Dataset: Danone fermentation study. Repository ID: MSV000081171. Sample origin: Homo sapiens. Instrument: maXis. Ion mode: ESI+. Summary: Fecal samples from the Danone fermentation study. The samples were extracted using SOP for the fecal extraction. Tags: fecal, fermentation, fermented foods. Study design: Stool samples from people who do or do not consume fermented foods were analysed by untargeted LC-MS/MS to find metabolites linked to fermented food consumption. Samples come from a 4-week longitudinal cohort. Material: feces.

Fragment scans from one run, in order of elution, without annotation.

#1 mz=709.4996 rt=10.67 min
<masses>706.4848 706.1494 706.8200 707.1548 641.5134 707.4873 707.5806 642.5174 707.8307</masses>
<heights>100.00 83.40 77.59 32.08 21.95 16.65 12.62 9.44 4.58</heights>

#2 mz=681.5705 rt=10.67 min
<masses>681.5639 365.1361 337.1060 366.1360 615.4965 678.4167 338.1116 679.3998 679.5558 283.2647 679.4701 367.1252 369.2395 632.6734</masses>
<heights>100.00 49.00 25.66 10.53 8.97 8.97 7.13 6.21 4.64 4.21 3.89 2.59 2.32 2.22</heights>

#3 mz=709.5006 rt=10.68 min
<masses>706.4852 706.1515 706.8187 707.1548 641.5117 707.5771 642.5146 707.4895 365.1356 707.8232</masses>
<heights>100.00 90.09 71.88 34.45 25.46 15.62 12.90 12.79 7.73 4.46</heights>

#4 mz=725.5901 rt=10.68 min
<masses>725.5902 723.4987 685.4334 706.4974 686.4386 723.1747 87.0429 707.1526 723.8427 706.1554 200.1235 203.1244 723.5798 722.5135</masses>
<heights>100.00 7.25 6.21 6.12 5.48 4.75 4.54 2.88 2.77 2.49 2.01 1.90 1.88 1.77</heights>

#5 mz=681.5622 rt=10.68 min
<masses>681.5635 365.1362 337.1072 366.1397 678.4098 679.5486 338.1087 679.4681 615.5024 117.0895 339.1021 283.2602</masses>
<heights>100.00 59.42 25.22 14.48 11.71 7.92 6.56 5.30 4.32 3.50 3.16 2.43</heights>

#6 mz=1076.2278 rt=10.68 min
<masses>1076.2328 1073.7571 1073.2512 1074.2567 1047.7264 1048.2355 87.0451 117.0908 475.2929 1047.6686 1052.7473 1023.7064 1048.7448 1073.6681</masses>
<heights>100.00 16.62 12.82 11.86 8.28 7.72 5.31 4.62 4.00 3.93 3.65 3.52 3.45 3.31</heights>

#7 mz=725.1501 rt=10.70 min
<masses>725.1515 87.0445 723.5024 685.4365 723.1695 723.5797 686.4505 706.8214 706.4917 283.2623 721.4974 721.8382 203.1266 722.6435</masses>
<heights>100.00 23.91 21.88 15.04 11.69 10.40 7.62 7.54 7.42 7.13 6.05 5.26 4.89 4.64</heights>

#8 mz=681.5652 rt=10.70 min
<masses>681.5641 365.1366 337.1037 366.1398 338.1110 679.5472 678.4056 679.4628</masses>
<heights>100.00 48.66 30.37 12.93 6.78 5.36 4.17 3.84</heights>

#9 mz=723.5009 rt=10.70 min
<masses>283.2625 87.0429 723.4995 685.4399 721.6365 721.5840 720.6290 117.0894 721.4775 686.4286 81.0326 661.4553 721.5241 157.1214</masses>
<heights>100.00 73.88 70.12 48.75 41.70 32.98 31.54 20.96 20.54 17.22 16.39 15.98 15.36 15.15</heights>

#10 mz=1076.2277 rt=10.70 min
<masses>1076.2242 1074.2485 1073.7386 1073.2565 1053.7207 1053.2313 1047.7220 1052.7233 87.0479 1048.2454 99.0832 533.3417 81.0330 1001.9276</masses>
<heights>100.00 16.56 14.00 10.05 7.27 5.77 5.45 4.22 3.85 3.63 3.47 2.94 2.89 2.57</heights>

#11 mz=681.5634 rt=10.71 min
<masses>681.5637 365.1354 337.1053 366.1366 338.1059 678.4040 679.5536 615.4985 679.4167 616.5147 679.4510 551.3255</masses>
<heights>100.00 46.46 24.10 7.46 6.25 6.10 3.78 3.12 2.53 2.41 2.08 1.87</heights>

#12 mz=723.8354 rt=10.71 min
<masses>283.2641 685.4413 87.0416 720.6283 723.8358 721.6324 721.5716 686.4392 721.4983 722.1835 175.1330 284.2628 621.4193 81.0317</masses>
<heights>100.00 59.91 44.95 43.85 41.09 27.51 25.02 23.38 21.30 19.92 17.70 17.15 16.19 14.38</heights>

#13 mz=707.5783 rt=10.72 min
<masses>707.5787 641.5089 365.1372 642.5165 705.8017 705.4671 704.4999 705.1668 704.8253 621.4224 117.0902 409.2710 679.4533 447.2885</masses>
<heights>100.00 54.31 39.22 22.13 20.52 20.20 18.44 14.73 13.49 12.86 12.76 11.30 10.73 10.42</heights>

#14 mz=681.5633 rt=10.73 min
<masses>681.5633 365.1366 337.1034 366.1348 338.1100 678.4113 679.4078 615.4978 663.4493 679.4547 679.5449</masses>
<heights>100.00 40.58 17.85 9.64 4.14 4.04 3.53 3.31 2.07 1.84 1.69</heights>

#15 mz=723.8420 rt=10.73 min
<masses>283.2620 720.6315 723.8378 685.4377 284.2661 721.6342 721.5188 87.0427 229.1358 200.1206 283.2139 175.1331 722.1739 505.3297</masses>
<heights>100.00 75.78 53.81 51.12 39.60 34.86 24.19 24.02 19.80 19.63 17.26 16.58 15.06 14.38</heights>

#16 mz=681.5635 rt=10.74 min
<masses>681.5629 365.1360 337.1024 366.1407 338.1113 678.4058 679.5267 679.4529 371.2591 664.4616</masses>
<heights>100.00 35.86 13.38 10.48 5.01 3.67 2.55 2.07 1.94 1.44</heights>

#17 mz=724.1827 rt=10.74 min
<masses>283.2633 685.4355 721.5808 724.1846 467.3146 721.6270 284.2666 721.5126 87.0431 437.3038 117.0907 720.6130 229.1421 591.3760</masses>
<heights>100.00 54.93 44.43 33.81 25.71 23.49 23.17 22.85 22.06 21.11 20.95 20.15 20.00 18.57</heights>

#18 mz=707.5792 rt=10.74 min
<masses>707.5770 365.1344 641.5108 366.1372 705.4650 704.4911 447.2931 642.5168 679.4694 467.3083 705.8062 409.2716 247.8282 705.5615</masses>
<heights>100.00 40.78 19.92 10.74 10.04 7.37 6.77 6.68 6.43 6.04 6.04 5.73 5.69 5.56</heights>

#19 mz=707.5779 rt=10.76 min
<masses>707.5802 365.1361 641.5156 366.1382 642.5259 705.7878 705.5583 705.4551 409.2747 438.2901 447.2912 186.1289 117.0881 99.0795</masses>
<heights>100.00 28.47 8.54 7.73 5.67 5.67 4.61 4.44 4.34 4.03 2.97 2.94 2.80 2.73</heights>

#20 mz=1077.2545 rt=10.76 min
<masses>1077.2504 1075.7266 1073.7437 1074.7539 1074.2383 1075.2789 1073.2603 1053.2189 87.0447 795.5510 1053.7321 853.6078 1052.7006 233.1746</masses>
<heights>100.00 91.28 14.34 13.32 11.86 10.01 8.54 5.04 4.85 4.46 4.21 4.14 4.14 3.76</heights>

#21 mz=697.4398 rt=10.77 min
<masses>629.4554 697.4465 233.0771 309.2803 630.4620 101.0706 695.5485 203.1474 505.3336 631.4694 409.2667 87.0464 117.0900 583.3755</masses>
<heights>100.00 100.00 61.13 51.61 38.87 23.44 22.85 19.89 19.58 19.29 18.99 18.10 16.92 16.92</heights>

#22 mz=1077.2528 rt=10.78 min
<masses>1077.2477 1075.7302 1074.2720 1074.7728 1073.7607 1073.2506 87.0445 1075.2826 1053.7201 737.5146 1052.7245 795.5402 203.1317 99.0767</masses>
<heights>100.00 82.41 16.77 15.16 13.37 11.26 6.40 5.95 5.89 4.86 4.80 4.16 3.84 3.65</heights>

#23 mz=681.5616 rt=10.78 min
<masses>681.5642 365.1358 337.1049 366.1372 678.4132 338.1052 87.0425 679.4187 679.5382 367.1451</masses>
<heights>100.00 32.01 18.98 9.58 4.93 2.47 1.66 1.61 1.56 1.55</heights>

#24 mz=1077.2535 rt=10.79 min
<masses>1077.2448 1075.7239 1074.7722 1074.2520 1075.2729 1073.2566 87.0438 1073.7454 81.0298 1052.7283 679.4593 737.4937 1075.1666 621.4171</masses>
<heights>100.00 74.66 10.10 9.15 6.95 6.83 5.41 5.29 5.17 4.81 4.75 4.10 3.98 3.80</heights>

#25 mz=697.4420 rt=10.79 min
<masses>233.0756 629.4548 697.4459 630.4560 694.9628 694.5841 309.2735 695.4731 670.4647 695.7360 629.3569 632.5777 694.5354 228.8192</masses>
<heights>100.00 99.12 69.04 48.88 31.84 26.90 24.22 23.32 21.97 21.97 20.18 18.84 18.84 18.38</heights>

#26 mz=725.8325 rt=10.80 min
<masses>725.8323 723.8376 724.1766 117.0921 723.4992 87.0435 215.1469 723.1598 99.0795 685.4348 305.8693 679.4527 363.9108 467.3105</masses>
<heights>100.00 9.35 6.19 5.62 5.15 4.82 3.34 3.31 3.09 3.00 2.85 2.66 2.42 2.32</heights>

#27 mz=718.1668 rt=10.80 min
<masses>283.2678 117.0926 284.2670 715.4826 157.1232 715.5758 247.8316 525.3564 389.2505 621.4121 679.4600 371.2415 99.0801 505.3333</masses>
<heights>100.00 65.14 49.27 45.19 36.77 32.20 30.05 29.81 29.08 26.44 25.95 24.52 23.80 23.32</heights>

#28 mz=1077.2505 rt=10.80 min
<masses>1077.2546 1075.7305 1074.7635 1074.2729 1075.2677 1073.7462 1073.2620 795.5450 117.0884 912.6413 87.0438 619.4044 680.4594 203.1348</masses>
<heights>100.00 42.55 13.82 10.13 9.38 7.18 4.71 4.57 3.41 2.71 2.52 2.19 2.19 2.15</heights>

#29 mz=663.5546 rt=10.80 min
<masses>663.5544 661.4750 661.5418 660.5161 661.4396 661.7896 117.0939 87.0454 206.1492 320.1957 660.5950 365.1490 311.1050 203.1288</masses>
<heights>100.00 6.20 6.20 5.51 5.20 5.20 4.13 3.83 3.67 3.21 3.14 2.60 2.53 2.37</heights>

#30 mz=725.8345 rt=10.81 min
<masses>725.8331 723.8486 724.1825 723.5028 685.4357 496.3284 718.5039 723.1702 117.0902 679.4584 363.9147 325.2238 267.1797 621.4176</masses>
<heights>100.00 10.19 9.47 4.59 3.98 3.26 2.69 2.68 2.67 2.63 2.20 2.19 2.18 2.07</heights>

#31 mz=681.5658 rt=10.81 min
<masses>681.5652 365.1367 337.1039 678.4127 366.1446 679.4036 338.1098 679.5253 401.2657 678.6070</masses>
<heights>100.00 24.27 9.16 3.73 2.30 1.73 1.42 1.19 1.09 1.09</heights>

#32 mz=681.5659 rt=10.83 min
<masses>681.5663 365.1377 337.1039 366.1416 338.1043 678.4169 679.5397 401.2678 283.2691 679.4444 339.1157 678.6101 679.5757 337.0629</masses>
<heights>100.00 17.05 7.20 5.48 2.19 1.72 1.32 1.25 1.00 0.95 0.91 0.88 0.88 0.79</heights>

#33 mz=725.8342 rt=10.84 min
<masses>725.8333 724.1811 723.8469 325.2225 685.4348 438.2890 87.0445 679.4595 447.2953 117.0906 305.8757 467.3092 563.3746 215.1468</masses>
<heights>100.00 8.87 6.71 2.54 2.53 2.49 2.42 2.31 2.11 2.01 1.99 1.84 1.76 1.68</heights>

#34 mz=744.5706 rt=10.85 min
<masses>676.5847 677.5887 725.4960 725.8287 309.2782 742.8419 726.1736 741.5856 742.5733 741.4902 742.5109 744.5762 101.0729 740.6191</masses>
<heights>100.00 67.87 52.34 50.83 37.60 36.08 31.81 24.05 19.93 19.79 11.41 11.26 10.35 8.83</heights>

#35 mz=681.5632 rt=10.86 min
<masses>681.5616 365.1353 337.1050 366.1397 678.4097 338.1052 367.1425 679.4205 401.2704 678.5542 632.4078 679.5839</masses>
<heights>100.00 28.15 15.72 6.92 4.41 2.81 1.68 1.46 1.38 1.33 1.26 1.25</heights>

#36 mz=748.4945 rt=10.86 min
<masses>725.8347 725.4951 726.1650 309.2810 745.1650 744.4993 748.4892 726.4987 744.8286 746.6400 677.5885 676.5783 745.5074 745.5904</masses>
<heights>100.00 81.93 58.69 43.75 24.54 23.39 22.81 20.65 20.37 20.37 18.80 18.36 17.50 15.49</heights>

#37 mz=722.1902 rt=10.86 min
<masses>283.2625 447.2918 679.4580 438.2853 87.0438 389.2522 621.4175 720.6266 467.3072 409.2681 101.0966 81.0312 99.0814 496.3338</masses>
<heights>100.00 70.85 66.60 57.62 55.66 52.05 52.05 47.95 46.00 45.02 39.45 38.13 38.13 36.18</heights>

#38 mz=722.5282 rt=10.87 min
<masses>679.4613 117.0913 447.2935 283.2639 305.8719 563.3727 438.2890 621.4210 409.2687 233.1758 273.1852 720.6359 496.3282 525.3522</masses>
<heights>100.00 91.50 79.79 77.39 74.46 70.56 70.31 68.12 67.63 64.01 63.04 60.35 60.11 58.89</heights>

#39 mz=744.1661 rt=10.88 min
<masses>744.1631 725.4953 676.5841 309.2791 725.8286 677.5831 741.5553 740.5878 726.5081 726.1653 742.5096 87.0444 725.9534 741.1863</masses>
<heights>100.00 93.54 73.12 68.24 59.69 54.54 54.54 46.25 31.78 31.26 25.59 23.01 19.65 19.38</heights>

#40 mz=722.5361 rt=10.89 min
<masses>409.2687 305.8748 117.0912 720.6338 438.2904 325.2248 679.4623 383.2657 99.0794 621.4174 267.1792 283.2639 81.0314 101.0960</masses>
<heights>100.00 87.55 72.07 68.46 65.14 62.01 58.35 57.57 56.45 53.47 53.17 52.69 51.56 51.56</heights>

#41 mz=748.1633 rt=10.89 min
<masses>725.8334 725.4958 744.4976 744.8378 726.1672 309.2779 745.1617 726.4984 745.5103 745.5787 746.6525 744.1672 726.8408 676.5895</masses>
<heights>100.00 91.89 76.81 66.65 50.73 43.48 38.11 37.67 25.95 23.19 22.75 21.45 20.87 13.62</heights>

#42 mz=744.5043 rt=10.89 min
<masses>744.4967 725.4957 725.8359 309.2788 726.1680 742.8525 676.5891 742.4919 741.4817 87.0445 310.2802 741.5804 677.5933 742.5563</masses>
<heights>100.00 97.41 93.78 79.59 41.19 30.19 29.18 26.80 24.39 22.80 22.19 19.59 19.39 18.00</heights>

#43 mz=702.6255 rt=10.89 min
<masses>309.2799 702.6245 699.9765 699.4612 698.9570 365.1336 310.2820 101.0709 417.2609 387.2502 699.5568 699.1647 700.4718 361.2375</masses>
<heights>100.00 71.04 45.70 44.80 38.01 33.50 25.12 16.97 16.28 15.83 15.61 15.38 15.38 14.93</heights>

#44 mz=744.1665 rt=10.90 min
<masses>744.1677 725.8350 725.5015 726.1709 309.2824 742.5106 676.5917 740.6014 741.5088 741.5507 741.1947 87.0439 741.6264 740.8594</masses>
<heights>100.00 46.52 32.81 22.64 20.34 19.72 18.13 16.53 14.32 11.85 8.58 7.69 7.43 6.90</heights>

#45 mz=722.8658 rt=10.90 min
<masses>679.4651 621.4157 438.2941 447.2938 409.2693 99.0815 117.0922 175.1334 389.2549 563.3821 496.3299 685.4391 467.3101 525.3551</masses>
<heights>100.00 97.22 91.60 90.67 89.06 85.55 81.35 72.51 69.48 69.24 68.31 67.58 63.62 63.38</heights>

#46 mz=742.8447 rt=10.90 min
<masses>309.2812 87.0450 739.5911 742.8426 725.4987 455.3142 740.5267 429.2899 740.5999 740.6486 741.1728 273.1822 141.0948 545.3699</masses>
<heights>100.00 69.63 65.33 58.11 42.24 37.30 35.96 33.98 32.01 29.05 22.11 20.13 19.47 19.47</heights>

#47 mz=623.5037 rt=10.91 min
<masses>623.5037 283.1651 620.5266 620.3628 211.0949 620.9312 621.3835 621.4970 533.3513 90.9763 371.2439 619.3455 474.2572 278.2054</masses>
<heights>100.00 37.08 28.64 22.51 20.97 20.46 17.91 16.63 9.97 8.44 8.44 8.44 6.90 6.65</heights>

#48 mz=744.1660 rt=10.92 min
<masses>744.1707 725.8328 742.5081 725.5051 309.2781 726.1740 741.5522 726.4988 87.0439 740.5936 741.4774 186.1279 310.2811 203.1305</masses>
<heights>100.00 41.87 34.58 31.28 24.92 20.94 14.27 12.16 9.57 8.70 8.63 7.92 7.21 6.67</heights>

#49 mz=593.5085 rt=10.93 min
<masses>593.5110 310.3122 311.3118 327.3382 309.3289 590.0632 591.3799 591.4991 312.3266 590.3672 591.4357 101.0703 337.1086 422.8801</masses>
<heights>100.00 46.80 18.27 13.13 11.88 6.60 6.46 4.99 4.25 4.03 3.89 3.38 3.08 3.08</heights>

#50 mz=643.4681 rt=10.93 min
<masses>643.4662 640.4115 640.9114 233.0789 641.9174 329.2438 641.4134 641.5490 282.2792 234.0853 333.2034 641.5040 639.5958 327.1986</masses>
<heights>100.00 90.82 81.69 66.31 28.56 26.68 24.52 20.75 20.21 19.41 16.71 15.91 15.10 13.48</heights>

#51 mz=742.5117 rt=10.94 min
<masses>739.6031 742.5197 725.4930 87.0435 740.6078 725.8426 309.2785 739.5293 374.2510 423.2695 738.7709 425.2065 186.1295 729.2178</masses>
<heights>100.00 94.34 79.41 61.71 58.85 40.43 33.32 29.08 28.01 27.66 23.40 23.04 22.70 22.34</heights>

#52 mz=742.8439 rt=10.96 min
<masses>742.8436 725.4991 87.0457 739.6139 741.1966 401.2319 739.5256 740.6175 316.2104 726.1783 725.8248 309.2790 81.0316 306.2129</masses>
<heights>100.00 48.46 44.82 44.65 34.13 30.30 25.78 24.13 22.86 22.86 17.60 16.52 13.79 13.79</heights>

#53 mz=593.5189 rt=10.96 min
<masses>593.5143 310.3137 311.3165 590.0576 591.5011 309.3209 327.3471 365.1175 525.2952 310.7242 590.3972 590.7363 574.5696 435.2569</masses>
<heights>100.00 39.82 12.95 4.56 4.40 4.32 3.50 3.42 3.18 2.69 2.69 2.61 2.52 2.28</heights>

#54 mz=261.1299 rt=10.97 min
<masses>261.1320 90.9765 202.0175 243.8879 259.1692</masses>
<heights>100.00 13.90 3.62 3.06 2.22</heights>

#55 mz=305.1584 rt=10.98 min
<masses>305.1552 91.0522 303.1400 212.2342 80.9481 111.1181 243.1884 212.2119 303.1060 303.1693</masses>
<heights>100.00 7.38 5.83 4.88 3.81 3.81 3.69 2.74 2.62 1.90</heights>

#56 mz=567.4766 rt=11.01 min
<masses>567.4756 282.2805 565.5628 283.2857 309.3267 362.9318 227.1412 308.2870 564.6022 413.2525 81.0323 226.9478 158.9592 244.1613</masses>
<heights>100.00 33.08 30.10 19.65 13.18 12.68 11.94 10.20 9.70 9.45 9.20 8.95 8.70 8.70</heights>

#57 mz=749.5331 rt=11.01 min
<masses>725.8376 725.5023 726.1716 703.5246 726.5031 704.5367 419.2530 747.4993 745.8267 745.5060 747.5914 705.5409 226.9481 745.5753</masses>
<heights>100.00 56.40 46.12 44.29 25.22 20.63 19.06 13.79 11.96 11.69 11.43 11.17 10.91 9.86</heights>

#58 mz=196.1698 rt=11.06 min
<masses>196.1721 155.1429 99.0805 190.9258 154.1607 172.9142 192.9151 131.9506 95.0835 85.0635 137.1235 154.9561 138.0631 153.1222</masses>
<heights>100.00 25.63 18.77 14.56 13.96 8.42 6.98 6.02 4.69 4.21 4.21 3.49 3.13 3.13</heights>

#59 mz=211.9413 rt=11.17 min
<masses>211.9389 188.9215 170.9142 149.0601 193.9314 105.0321 190.9315 162.0012 125.9849 106.0383 177.9768 95.0484 154.9491 175.9187</masses>
<heights>100.00 66.41 54.59 37.52 28.39 17.53 13.57 13.33 9.88 9.63 9.63 7.16 7.16 7.16</heights>

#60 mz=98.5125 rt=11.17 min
<masses>87.0040 96.0091 97.0096 90.9480 86.0077 88.0038 95.0100</masses>
<heights>100.00 73.54 23.58 12.78 10.89 9.66 7.29</heights>

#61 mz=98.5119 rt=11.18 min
<masses>96.0099 87.0047 97.0095 90.9440 78.0011 88.0049 80.9742 86.9220 84.9484</masses>
<heights>100.00 96.96 18.61 12.45 10.44 9.69 8.68 4.65 4.15</heights>

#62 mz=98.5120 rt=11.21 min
<masses>87.0045 96.0095 97.0116 90.9477 77.9993</masses>
<heights>100.00 67.09 7.30 6.05 4.59</heights>

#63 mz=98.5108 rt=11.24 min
<masses>87.0038 96.0084 90.9475 86.0040 80.9735 95.0104 96.9312 88.0049</masses>
<heights>100.00 79.49 13.25 11.25 5.99 5.62 4.90 4.72</heights>

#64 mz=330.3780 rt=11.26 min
<masses>149.0598 268.8905 282.8901 105.0353 226.8925 248.8898 150.0614 305.9265 307.3824 242.8679 328.8543 279.8737 293.8865 287.8710</masses>
<heights>100.00 18.79 12.36 9.08 7.57 7.19 6.93 6.05 5.93 5.17 5.17 4.67 4.67 4.54</heights>

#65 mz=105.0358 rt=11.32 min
<masses>105.0340 95.0500 97.0088 77.0371</masses>
<heights>100.00 17.18 6.92 4.10</heights>

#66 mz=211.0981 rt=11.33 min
<masses>149.0612 105.0352 150.0640 193.9276 170.9135 197.0147 179.0123 133.0780 87.0423 195.1346 208.9325 188.9268 84.9627 93.0685</masses>
<heights>100.00 41.99 18.01 14.25 13.24 11.00 9.25 8.75 7.50 7.50 7.00 6.50 5.75 5.50</heights>

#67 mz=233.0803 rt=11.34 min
<masses>233.0791 211.9413 188.9225 105.0290 193.9335 209.9427 209.0632 201.9276 179.9770 229.9503 216.0295 214.9458 207.9983 160.0876</masses>
<heights>100.00 30.93 27.03 17.97 13.51 12.41 11.11 8.52 8.15 7.78 6.67 6.30 5.55 5.37</heights>

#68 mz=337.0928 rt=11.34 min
<masses>330.8459 312.8335 314.8332 250.8843 296.8696 322.8324 254.8775 98.9852 329.8430 311.8246 298.9032 307.8540 331.8431 252.8837</masses>
<heights>100.00 26.71 14.62 14.16 12.11 11.19 10.73 10.51 9.82 9.59 8.91 7.99 7.99 7.77</heights>

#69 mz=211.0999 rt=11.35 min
<masses>149.0607 105.0317 188.9280 180.9103 125.9834 186.9697 153.9665 193.1553 140.1130 195.9292 105.0068 106.0571 196.9365 154.9634</masses>
<heights>100.00 42.80 18.14 11.63 11.40 11.40 7.90 7.67 6.74 6.51 6.28 6.28 6.28 6.05</heights>

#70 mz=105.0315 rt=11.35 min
<masses>105.0336 95.0496 79.1686 95.4747</masses>
<heights>100.00 13.22 11.21 4.89</heights>

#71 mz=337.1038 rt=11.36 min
<masses>337.1048 330.8440 98.9833 312.8329 314.8784 232.8717 317.8999 332.8820 252.9177 317.7585 292.8716 296.8611 299.8460 314.3775</masses>
<heights>100.00 11.52 6.18 4.81 3.06 2.14 1.93 1.83 1.58 1.30 1.23 1.19 1.19 1.19</heights>

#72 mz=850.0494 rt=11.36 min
<masses>808.0017 809.0001 850.0370 247.9365 245.9370 810.0169 265.1220 574.6989 675.9983 677.7523 77.0331 218.0023 339.9499 344.9148</masses>
<heights>100.00 39.58 24.23 11.96 11.35 10.74 10.43 10.13 10.13 8.89 8.59 8.59 8.59 8.59</heights>

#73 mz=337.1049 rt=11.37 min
<masses>337.1046 330.8475 98.9852 312.8429 250.8830 279.8781 333.8385 326.8635 257.9122 333.7409 252.8909 320.9083 268.8918 203.8777</masses>
<heights>100.00 11.85 7.33 3.60 1.95 1.83 1.83 1.40 1.28 1.22 1.13 1.13 1.07 1.01</heights>

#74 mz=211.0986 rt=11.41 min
<masses>149.0609 105.0346 188.9224 106.0389 150.0586 197.0136 193.9199 207.7785 182.9124 85.0657 106.0206 97.9677 180.9093 196.1435</masses>
<heights>100.00 42.31 18.27 17.04 10.27 8.42 6.77 5.95 5.75 5.55 5.55 5.13 5.13 4.72</heights>

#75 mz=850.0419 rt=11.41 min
<masses>807.9992 808.9996 675.9781 431.9551 657.0953 563.9734 671.1556 783.6839 776.3996 226.9954 809.9999 317.9224 609.0784 246.9268</masses>
<heights>100.00 32.79 22.22 13.01 12.46 9.22 8.94 8.67 7.86 7.32 7.32 7.04 7.04 6.77</heights>

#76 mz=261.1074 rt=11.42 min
<masses>261.1114 245.8832 235.9471 219.0014 238.9293 256.8876 118.9145 184.9223 232.8924 232.8460 213.9793 112.9677 190.9883 215.0186</masses>
<heights>100.00 13.02 10.42 9.45 9.12 9.12 8.47 8.47 8.47 7.17 6.84 6.51 6.19 6.19</heights>

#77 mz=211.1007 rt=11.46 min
<masses>149.0589 105.0333 176.1059 187.9544 162.0072 93.0676</masses>
<heights>100.00 20.65 4.47 4.47 4.34 4.08</heights>

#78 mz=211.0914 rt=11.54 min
<masses>149.0609 105.0345 188.9315 170.9132 150.0659 195.1299 125.9900 84.9586 199.9146 89.0614 180.9059</masses>
<heights>100.00 36.23 12.59 9.86 6.97 6.63 6.46 5.27 5.10 4.59 4.08</heights>

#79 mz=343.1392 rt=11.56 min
<masses>163.0749 164.0808 105.0339 287.8674</masses>
<heights>100.00 19.03 13.42 4.07</heights>

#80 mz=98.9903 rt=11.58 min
<masses>87.0034 96.0084 97.0109 88.0039 97.0312 90.9479 94.0315</masses>
<heights>100.00 70.99 22.83 19.75 18.52 14.81 14.19</heights>

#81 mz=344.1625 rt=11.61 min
<masses>163.0742 105.0340 164.0804 310.3687 149.0559</masses>
<heights>100.00 38.67 16.54 4.97 4.35</heights>

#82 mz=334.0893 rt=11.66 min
<masses>149.0602 150.0616 330.8478</masses>
<heights>100.00 16.24 5.65</heights>

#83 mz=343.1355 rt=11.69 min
<masses>163.0762 105.0335 164.0792</masses>
<heights>100.00 18.71 14.56</heights>

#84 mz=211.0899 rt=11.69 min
<masses>149.0592 105.0320 150.0631</masses>
<heights>100.00 28.47 10.77</heights>

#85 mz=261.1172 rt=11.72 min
<masses>261.1134 113.0617 238.9263 233.9230 163.0750 253.8854 136.9303 239.9463 237.9555 240.9149 212.9399 238.0661 127.0392 214.9748</masses>
<heights>100.00 12.77 12.77 9.97 9.66 9.66 8.72 8.72 8.41 8.10 7.17 7.17 5.92 5.92</heights>

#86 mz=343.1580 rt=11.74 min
<masses>163.0756 105.0343 164.0760 286.1037</masses>
<heights>100.00 27.66 15.22 4.22</heights>

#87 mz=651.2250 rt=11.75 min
<masses>337.1048 338.1117 105.0330 500.8778 500.0138 428.7482 601.8481 337.0655 587.1927 602.7839 610.6227</masses>
<heights>100.00 15.97 11.79 5.58 5.12 4.96 4.96 4.65 4.50 4.34 4.19</heights>

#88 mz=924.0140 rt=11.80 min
<masses>922.0092 789.9882 677.9778</masses>
<heights>100.00 10.02 8.57</heights>

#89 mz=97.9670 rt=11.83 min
<masses>96.0095 87.0045 87.0222 86.9909 77.9998 97.9634</masses>
<heights>100.00 34.20 18.65 18.14 16.06 13.99</heights>

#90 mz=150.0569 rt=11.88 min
<masses>105.0325 106.0346 138.9935 127.0067 126.9741 131.9993 88.0117 95.0455 90.9894</masses>
<heights>100.00 23.70 16.67 15.36 10.53 10.53 10.09 8.33 7.90</heights>

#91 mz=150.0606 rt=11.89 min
<masses>105.0322 150.0638 99.0032 129.0188 117.0102 128.0118 140.9538 148.0145 104.0050 113.9633 106.0256 121.0168 131.9279 132.0055</masses>
<heights>100.00 73.12 19.75 13.44 12.61 11.76 10.09 8.82 8.40 7.98 7.14 6.72 6.72 6.72</heights>
